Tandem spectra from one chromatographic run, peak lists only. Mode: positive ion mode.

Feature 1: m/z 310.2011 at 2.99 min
m_z 85.025 h 28
m_z 119.082 h 2
m_z 121.100 h 5
m_z 123.114 h 15
m_z 125.060 h 3
m_z 135.113 h 2
m_z 144.102 h 2
m_z 149.056 h 2
m_z 149.093 h 4
m_z 151.108 h 2
m_z 167.105 h 6
m_z 168.113 h 2
m_z 251.128 h 16
m_z 253.144 h 19
m_z 254.146 h 2
m_z 263.094 h 2
m_z 308.187 h 7
m_z 310.202 h 100

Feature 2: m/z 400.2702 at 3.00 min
m_z 99.078 h 3
m_z 107.078 h 4
m_z 110.109 h 3
m_z 126.056 h 3
m_z 133.098 h 4
m_z 139.071 h 3
m_z 139.108 h 5
m_z 151.085 h 3
m_z 162.135 h 3
m_z 163.071 h 4
m_z 197.155 h 6
m_z 207.136 h 4
m_z 282.121 h 3
m_z 357.001 h 4
m_z 370.107 h 5
m_z 382.085 h 4
m_z 398.255 h 3
m_z 400.270 h 100

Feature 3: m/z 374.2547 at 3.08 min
m_z 117.067 h 3
m_z 144.098 h 4
m_z 149.059 h 12
m_z 149.132 h 5
m_z 160.100 h 5
m_z 195.139 h 4
m_z 211.037 h 7
m_z 217.125 h 9
m_z 231.158 h 15
m_z 255.153 h 4
m_z 290.928 h 4
m_z 296.125 h 45
m_z 297.151 h 4
m_z 297.177 h 4
m_z 325.092 h 4
m_z 354.108 h 3
m_z 372.242 h 6
m_z 374.255 h 100

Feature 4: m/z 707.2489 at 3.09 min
m_z 181.015 h 7
m_z 187.073 h 8
m_z 189.085 h 15
m_z 191.102 h 9
m_z 199.023 h 15
m_z 363.106 h 38
m_z 364.104 h 9
m_z 365.119 h 100
m_z 365.197 h 15
m_z 366.130 h 11
m_z 367.136 h 58
m_z 367.208 h 8
m_z 368.150 h 10
m_z 383.132 h 7
m_z 430.238 h 7
m_z 643.988 h 9
m_z 644.990 h 9
m_z 690.605 h 8

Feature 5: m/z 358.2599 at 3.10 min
m_z 81.067 h 3
m_z 85.019 h 6
m_z 144.098 h 5
m_z 163.074 h 5
m_z 165.089 h 5
m_z 167.105 h 7
m_z 198.081 h 3
m_z 205.138 h 5
m_z 215.166 h 6
m_z 237.151 h 7
m_z 255.165 h 5
m_z 277.189 h 5
m_z 281.175 h 8
m_z 283.153 h 3
m_z 321.095 h 4
m_z 321.270 h 4
m_z 356.253 h 4
m_z 358.260 h 100

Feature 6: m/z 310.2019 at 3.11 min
m_z 85.025 h 17
m_z 86.029 h 1
m_z 93.066 h 1
m_z 121.099 h 5
m_z 144.100 h 1
m_z 149.095 h 4
m_z 167.106 h 1
m_z 251.128 h 12
m_z 252.131 h 2
m_z 310.202 h 100

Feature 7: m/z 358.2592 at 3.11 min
m_z 105.024 h 3
m_z 151.106 h 4
m_z 153.092 h 5
m_z 157.046 h 3
m_z 161.131 h 3
m_z 163.073 h 6
m_z 163.110 h 5
m_z 179.143 h 5
m_z 191.105 h 3
m_z 215.159 h 3
m_z 233.051 h 3
m_z 245.154 h 6
m_z 247.168 h 3
m_z 255.160 h 3
m_z 303.198 h 4
m_z 321.164 h 3
m_z 356.251 h 3
m_z 358.258 h 100

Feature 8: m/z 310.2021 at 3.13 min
m_z 79.050 h 1
m_z 85.025 h 17
m_z 93.067 h 1
m_z 121.099 h 3
m_z 122.102 h 1
m_z 144.100 h 2
m_z 149.095 h 4
m_z 150.099 h 1
m_z 167.107 h 1
m_z 251.128 h 11
m_z 252.130 h 2
m_z 310.202 h 100

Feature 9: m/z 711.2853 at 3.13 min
m_z 189.088 h 2
m_z 191.106 h 5
m_z 199.022 h 21
m_z 364.123 h 3
m_z 365.124 h 19
m_z 366.129 h 3
m_z 367.136 h 100
m_z 368.138 h 20
m_z 369.149 h 2
m_z 385.141 h 3
m_z 536.200 h 3

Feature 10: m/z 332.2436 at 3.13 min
m_z 85.026 h 12
m_z 116.069 h 6
m_z 121.098 h 6
m_z 130.048 h 10
m_z 145.046 h 10
m_z 146.025 h 7
m_z 149.058 h 100
m_z 165.126 h 7
m_z 186.006 h 6
m_z 250.048 h 5
m_z 252.067 h 6
m_z 255.106 h 6
m_z 255.160 h 6
m_z 277.147 h 6
m_z 294.149 h 7
m_z 330.114 h 41
m_z 330.224 h 13
m_z 332.243 h 97

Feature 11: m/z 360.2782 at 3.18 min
m_z 85.062 h 7
m_z 121.100 h 14
m_z 122.101 h 7
m_z 123.112 h 8
m_z 141.012 h 8
m_z 161.097 h 8
m_z 163.076 h 22
m_z 208.023 h 7
m_z 224.156 h 9
m_z 227.127 h 8
m_z 237.149 h 12
m_z 283.194 h 12
m_z 285.066 h 8
m_z 299.182 h 10
m_z 301.908 h 8
m_z 343.210 h 8
m_z 358.177 h 10
m_z 360.276 h 100

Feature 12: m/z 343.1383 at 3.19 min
m_z 93.066 h 14
m_z 119.089 h 17
m_z 121.095 h 20
m_z 141.132 h 24
m_z 163.078 h 18
m_z 167.110 h 17
m_z 199.021 h 92
m_z 213.884 h 13
m_z 217.024 h 15
m_z 237.095 h 13
m_z 241.089 h 17
m_z 259.134 h 12
m_z 273.182 h 17
m_z 287.269 h 14
m_z 289.185 h 19
m_z 304.132 h 14
m_z 335.079 h 14
m_z 343.136 h 100

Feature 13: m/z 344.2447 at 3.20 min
m_z 81.066 h 4
m_z 85.026 h 3
m_z 123.115 h 12
m_z 133.108 h 2
m_z 141.129 h 8
m_z 142.130 h 3
m_z 163.072 h 3
m_z 167.106 h 3
m_z 177.054 h 2
m_z 181.012 h 3
m_z 198.015 h 2
m_z 199.020 h 17
m_z 211.132 h 2
m_z 241.172 h 2
m_z 251.170 h 2
m_z 285.135 h 3
m_z 286.177 h 2
m_z 344.246 h 100

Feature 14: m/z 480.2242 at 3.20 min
m_z 81.063 h 5
m_z 83.081 h 6
m_z 180.137 h 6
m_z 194.150 h 5
m_z 267.103 h 6
m_z 267.181 h 7
m_z 287.192 h 6
m_z 302.127 h 8
m_z 302.176 h 100
m_z 303.140 h 6
m_z 303.179 h 38
m_z 304.193 h 94
m_z 305.204 h 26
m_z 306.122 h 6
m_z 307.190 h 13
m_z 389.206 h 5
m_z 464.306 h 6
m_z 478.209 h 8

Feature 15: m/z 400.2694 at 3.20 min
m_z 121.100 h 5
m_z 132.963 h 4
m_z 173.042 h 4
m_z 179.139 h 5
m_z 207.169 h 4
m_z 209.157 h 4
m_z 221.153 h 4
m_z 223.170 h 11
m_z 253.159 h 4
m_z 277.084 h 4
m_z 284.876 h 4
m_z 300.141 h 4
m_z 312.170 h 4
m_z 337.066 h 4
m_z 380.259 h 4
m_z 381.237 h 5
m_z 398.249 h 9
m_z 400.272 h 100

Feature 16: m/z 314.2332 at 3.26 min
m_z 85.025 h 16
m_z 122.029 h 1
m_z 123.116 h 3
m_z 149.059 h 20
m_z 151.111 h 4
m_z 153.126 h 14
m_z 169.120 h 2
m_z 171.064 h 1
m_z 203.115 h 1
m_z 213.006 h 2
m_z 253.148 h 5
m_z 254.147 h 4
m_z 255.161 h 22
m_z 256.161 h 5
m_z 263.169 h 1
m_z 286.153 h 2
m_z 312.219 h 35
m_z 314.234 h 100

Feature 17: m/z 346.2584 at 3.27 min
m_z 127.087 h 7
m_z 134.093 h 9
m_z 149.055 h 10
m_z 164.078 h 10
m_z 167.138 h 12
m_z 185.100 h 11
m_z 201.087 h 7
m_z 233.155 h 8
m_z 237.150 h 9
m_z 239.133 h 10
m_z 245.152 h 8
m_z 269.156 h 8
m_z 270.098 h 13
m_z 282.817 h 9
m_z 285.122 h 10
m_z 326.059 h 8
m_z 344.243 h 11
m_z 346.259 h 100

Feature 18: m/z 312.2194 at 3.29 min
m_z 85.024 h 11
m_z 86.028 h 1
m_z 109.099 h 1
m_z 123.115 h 4
m_z 144.101 h 2
m_z 149.058 h 13
m_z 151.109 h 3
m_z 195.146 h 1
m_z 202.046 h 1
m_z 233.101 h 2
m_z 234.918 h 1
m_z 253.141 h 12
m_z 254.147 h 2
m_z 255.158 h 2
m_z 294.259 h 1
m_z 304.138 h 2
m_z 310.211 h 2
m_z 312.219 h 100

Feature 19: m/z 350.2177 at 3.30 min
m_z 81.058 h 10
m_z 83.082 h 32
m_z 97.097 h 14
m_z 136.116 h 11
m_z 139.052 h 9
m_z 139.146 h 87
m_z 140.140 h 9
m_z 141.017 h 93
m_z 150.972 h 9
m_z 159.026 h 100
m_z 177.042 h 25
m_z 190.990 h 11
m_z 223.067 h 13
m_z 276.142 h 11
m_z 288.996 h 11
m_z 315.161 h 10
m_z 325.013 h 28
m_z 348.207 h 10

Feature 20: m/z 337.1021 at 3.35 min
m_z 85.023 h 2
m_z 85.095 h 2
m_z 135.118 h 1
m_z 149.012 h 1
m_z 149.059 h 1
m_z 149.126 h 2
m_z 175.116 h 1
m_z 212.125 h 1
m_z 219.179 h 1
m_z 227.188 h 2
m_z 258.896 h 2
m_z 277.147 h 3
m_z 279.171 h 3
m_z 292.966 h 1
m_z 312.993 h 1
m_z 320.175 h 1
m_z 321.165 h 1
m_z 337.106 h 100

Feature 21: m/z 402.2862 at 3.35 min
m_z 124.075 h 8
m_z 133.097 h 9
m_z 181.167 h 9
m_z 209.107 h 9
m_z 213.151 h 11
m_z 238.893 h 9
m_z 239.148 h 19
m_z 253.081 h 8
m_z 282.231 h 11
m_z 325.078 h 11
m_z 364.185 h 13
m_z 365.177 h 12
m_z 365.201 h 9
m_z 367.009 h 9
m_z 384.208 h 13
m_z 385.307 h 18
m_z 386.351 h 9
m_z 402.287 h 100

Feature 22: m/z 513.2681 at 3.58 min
m_z 186.021 h 8
m_z 199.017 h 7
m_z 199.034 h 9
m_z 203.183 h 9
m_z 231.215 h 7
m_z 261.144 h 7
m_z 274.070 h 7
m_z 274.124 h 8
m_z 285.259 h 37
m_z 293.127 h 7
m_z 301.220 h 12
m_z 303.274 h 9
m_z 317.213 h 7
m_z 337.235 h 100
m_z 338.237 h 21
m_z 339.234 h 9
m_z 339.260 h 8
m_z 513.271 h 73

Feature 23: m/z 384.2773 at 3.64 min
m_z 125.096 h 4
m_z 145.042 h 4
m_z 164.956 h 4
m_z 181.142 h 5
m_z 214.982 h 4
m_z 225.165 h 5
m_z 233.205 h 5
m_z 265.208 h 6
m_z 282.899 h 4
m_z 300.035 h 7
m_z 325.201 h 11
m_z 338.910 h 4
m_z 341.234 h 7
m_z 349.288 h 4
m_z 352.034 h 5
m_z 369.234 h 4
m_z 382.273 h 11
m_z 384.276 h 100

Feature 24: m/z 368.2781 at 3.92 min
m_z 115.051 h 94
m_z 186.932 h 77
m_z 189.158 h 63
m_z 230.155 h 57
m_z 234.887 h 49
m_z 259.010 h 46
m_z 266.969 h 66
m_z 269.950 h 46
m_z 309.231 h 57
m_z 342.977 h 80
m_z 352.182 h 89
m_z 366.141 h 100
m_z 366.270 h 60

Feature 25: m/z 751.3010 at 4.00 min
m_z 234.914 h 6
m_z 248.918 h 7
m_z 339.107 h 4
m_z 415.846 h 4
m_z 437.194 h 100
m_z 438.195 h 20
m_z 478.879 h 4
m_z 489.986 h 4
m_z 622.137 h 4
m_z 629.896 h 4
m_z 648.941 h 6
m_z 649.933 h 4
m_z 691.054 h 4
m_z 711.005 h 4

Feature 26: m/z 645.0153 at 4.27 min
m_z 337.114 h 43
m_z 347.172 h 37
m_z 358.336 h 43
m_z 361.858 h 37
m_z 383.176 h 41
m_z 384.802 h 55
m_z 416.293 h 39
m_z 417.008 h 45
m_z 464.870 h 39
m_z 493.411 h 33
m_z 494.992 h 35
m_z 528.794 h 35
m_z 530.463 h 33
m_z 542.458 h 51
m_z 548.956 h 61
m_z 583.120 h 98
m_z 602.401 h 37
m_z 645.010 h 100

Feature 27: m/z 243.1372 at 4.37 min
m_z 168.084 h 4
m_z 169.159 h 6
m_z 188.119 h 5
m_z 243.134 h 100

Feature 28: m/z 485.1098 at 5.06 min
m_z 124.936 h 4
m_z 153.049 h 4
m_z 224.040 h 3
m_z 258.050 h 3
m_z 281.050 h 3
m_z 299.068 h 4
m_z 342.786 h 4
m_z 373.089 h 3
m_z 407.156 h 6
m_z 431.079 h 5
m_z 465.371 h 3
m_z 467.344 h 5
m_z 483.348 h 3
m_z 485.114 h 100

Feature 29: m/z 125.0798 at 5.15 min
m_z 116.970 h 20
m_z 125.080 h 100

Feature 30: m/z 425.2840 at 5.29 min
m_z 156.180 h 100
m_z 180.993 h 47
m_z 193.086 h 76
m_z 196.067 h 65
m_z 313.190 h 53
m_z 365.120 h 47
m_z 382.877 h 56
m_z 386.989 h 47
m_z 397.226 h 59
m_z 423.195 h 47

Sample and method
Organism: Homo sapiens
Mass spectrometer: maXis
Study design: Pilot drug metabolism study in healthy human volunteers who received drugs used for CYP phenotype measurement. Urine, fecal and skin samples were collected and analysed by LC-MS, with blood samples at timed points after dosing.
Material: urine
Clinical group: healthy
Project: DrugMetabolism
Keywords: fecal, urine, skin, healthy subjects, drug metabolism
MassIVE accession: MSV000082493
